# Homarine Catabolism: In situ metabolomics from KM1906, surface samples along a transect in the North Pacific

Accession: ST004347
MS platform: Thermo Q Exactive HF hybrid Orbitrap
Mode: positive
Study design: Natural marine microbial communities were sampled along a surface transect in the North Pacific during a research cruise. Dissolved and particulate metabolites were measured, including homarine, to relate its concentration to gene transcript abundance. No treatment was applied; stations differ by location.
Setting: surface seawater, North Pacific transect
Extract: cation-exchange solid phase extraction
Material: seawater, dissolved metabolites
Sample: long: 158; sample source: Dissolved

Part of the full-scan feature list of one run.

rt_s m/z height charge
136 105.034 3.8e4 -
136 315.158 3.8e4 -
136 101.080 3.8e4 -
136 223.108 3.4e4 -
136 221.129 3.3e4 -
136 82.066 3.2e4 -
136 276.157 3.1e4 -
136 190.078 2.9e4 -
137 173.129 4.1e4 -
137 172.097 3.6e4 -
137 164.067 3.0e4 -
138 213.094 1.6e4 -
139 109.065 1.6e4 -
140 217.107 6.3e4 -
140 329.280 4.1e4 -
140 280.176 4.0e4 -
140 119.090 4.0e4 -
140 184.108 2.1e4 -
140 252.144 2.1e4 -
140 173.081 2.0e4 -
140 199.054 1.5e4 -
140 148.039 1.8e4 -
140 438.379 1.6e4 -
142 111.056 6.2e4 -
142 97.992 5.5e4 -
142 226.211 2.1e4 -
142 180.045 2.0e4 -
142 181.015 1.5e4 -
143 123.041 3.3e4 -
143 126.053 1.8e4 -
143 148.035 1.8e4 -
143 338.056 1.6e4 -
143 140.959 1.6e4 -
143 252.025 1.6e4 -
143 208.170 1.5e4 -
144 105.074 6.9e4 -
144 212.033 4.4e4 -
145 152.071 4.4e4 -
145 126.128 2.6e4 -
145 263.042 1.8e4 -
146 208.181 2.9e4 -
146 72.045 2.5e4 -
146 188.027 2.3e4 -
146 91.051 2.2e4 -
146 122.060 1.6e4 -
147 278.903 2.6e4 -
147 328.164 1.9e4 -
147 268.155 1.8e4 -
147 334.945 1.7e4 -
147 95.019 1.5e4 -
148 144.928 6.7e4 -
148 256.059 3.1e4 -
148 156.991 2.7e4 -
148 255.075 2.3e4 -
148 187.050 2.0e4 -
149 234.918 5.3e4 -
149 168.946 5.0e4 -
149 184.038 2.4e4 -
149 343.154 1.7e4 -
149 422.870 1.7e4 -
149 136.062 1.6e4 -
149 134.097 1.5e4 -
150 191.164 2.7e4 -
150 166.975 2.3e4 -
150 354.994 1.9e4 -
151 346.175 1.8e4 -
151 133.097 1.6e4 -
151 438.379 1.5e4 -
152 191.128 1.9e4 -
152 85.052 1.6e4 -
153 104.037 1.8e4 -
153 274.910 1.6e4 -
154 162.033 7.3e4 -
154 235.913 6.3e4 -
154 163.050 3.4e4 -
154 103.956 3.3e4 -
154 183.169 2.6e4 -
154 187.127 1.9e4 -
154 357.099 1.9e4 -
154 300.885 1.8e4 -
154 99.100 1.7e4 -
154 213.160 1.5e4 -
154 117.066 1.5e4 -
155 77.039 2.2e4 -
155 60.058 2.1e4 -
155 251.223 2.0e4 -
155 179.064 1.7e4 -
155 456.884 1.6e4 -
155 196.081 1.5e4 -
155 106.066 1.5e4 -
156 218.937 2.4e4 -
156 78.956 2.3e4 -
156 162.985 1.9e4 -
156 152.128 1.8e4 -
156 90.111 1.6e4 -
156 259.170 1.5e4 -
157 123.056 4.0e4 -
157 173.071 2.7e4 -
157 240.919 2.5e4 -
157 262.238 1.5e4 -
158 197.129 2.3e4 -
158 425.267 1.7e4 -
158 227.633 1.6e4 -
158 154.134 1.6e4 -
159 186.185 1.8e4 -
159 193.134 1.6e4 -
160 142.098 1.5e4 -
160 84.056 4.7e4 -
160 115.051 1.8e4 -
160 230.175 1.5e4 -
161 184.061 3.9e4 -
161 183.030 2.0e4 -
161 237.911 1.9e4 -
161 428.276 1.7e4 -
162 140.071 2.3e4 -
162 334.311 2.3e4 -
162 340.349 2.0e4 -
162 497.970 1.9e4 -
162 121.040 1.9e4 -
162 261.144 1.6e4 -
162 262.144 1.6e4 -
162 60.082 1.6e4 -
163 147.055 7.2e4 -
163 381.385 1.6e4 -
163 275.278 1.6e4 -
164 151.012 3.9e4 -
164 474.894 3.5e4 -
164 384.979 2.0e4 -
164 193.002 1.7e4 -
164 212.165 1.5e4 -
165 355.935 6.9e4 -
165 130.967 3.7e4 -
165 359.243 2.7e4 -
165 218.212 1.9e4 -
165 382.130 1.7e4 -
166 357.968 2.3e4 -
166 125.082 1.9e4 -
166 338.056 1.7e4 -
166 234.134 1.6e4 -
166 186.149 1.6e4 -
167 399.395 5.6e4 -
167 147.984 3.3e4 -
167 432.238 2.1e4 -
167 199.049 2.1e4 -
167 288.253 1.7e4 -
167 132.965 1.6e4 -
168 208.170 2.0e4 -
168 278.212 1.6e4 -
169 157.170 2.0e4 -
170 145.986 6.7e4 -
170 460.270 2.0e4 -
170 165.139 1.9e4 -
170 227.201 1.6e4 -
170 186.953 1.6e4 -
172 145.979 1.7e4 -
173 153.057 3.3e4 -
173 291.106 2.5e4 -
173 552.872 2.0e4 -
174 191.013 3.2e4 -
174 475.298 2.1e4 -
174 305.107 1.8e4 -
174 151.112 1.8e4 -
174 237.040 1.6e4 -
175 396.917 3.6e4 -
175 148.035 1.9e4 -
175 302.306 1.8e4 -
175 358.234 1.7e4 -
175 169.097 1.7e4 -
175 367.095 3.9e4 -
175 251.985 1.5e4 -
176 197.021 3.0e4 -
176 263.042 1.9e4 -
176 400.993 1.7e4 -
176 425.267 1.5e4 -
176 181.097 1.5e4 -
176 311.149 1.5e4 -
177 478.866 2.9e4 -
177 389.090 2.7e4 -
177 259.022 2.6e4 -
177 176.043 2.5e4 -
177 318.301 2.1e4 -
177 264.160 2.0e4 -
177 140.082 1.7e4 -
177 189.149 1.6e4 -
178 335.979 4.4e4 -
178 398.994 3.8e4 -
178 280.046 3.0e4 -
179 141.114 7.4e4 -
179 235.081 3.7e4 -
179 197.129 1.7e4 -
179 198.113 1.6e4 -
179 402.885 1.5e4 -
180 322.910 2.4e4 -
180 193.095 2.1e4 -
180 316.188 1.6e4 -
182 99.100 1.7e4 -
182 343.154 1.6e4 -
183 314.185 2.9e4 -
183 101.080 2.0e4 -
183 181.015 1.9e4 -
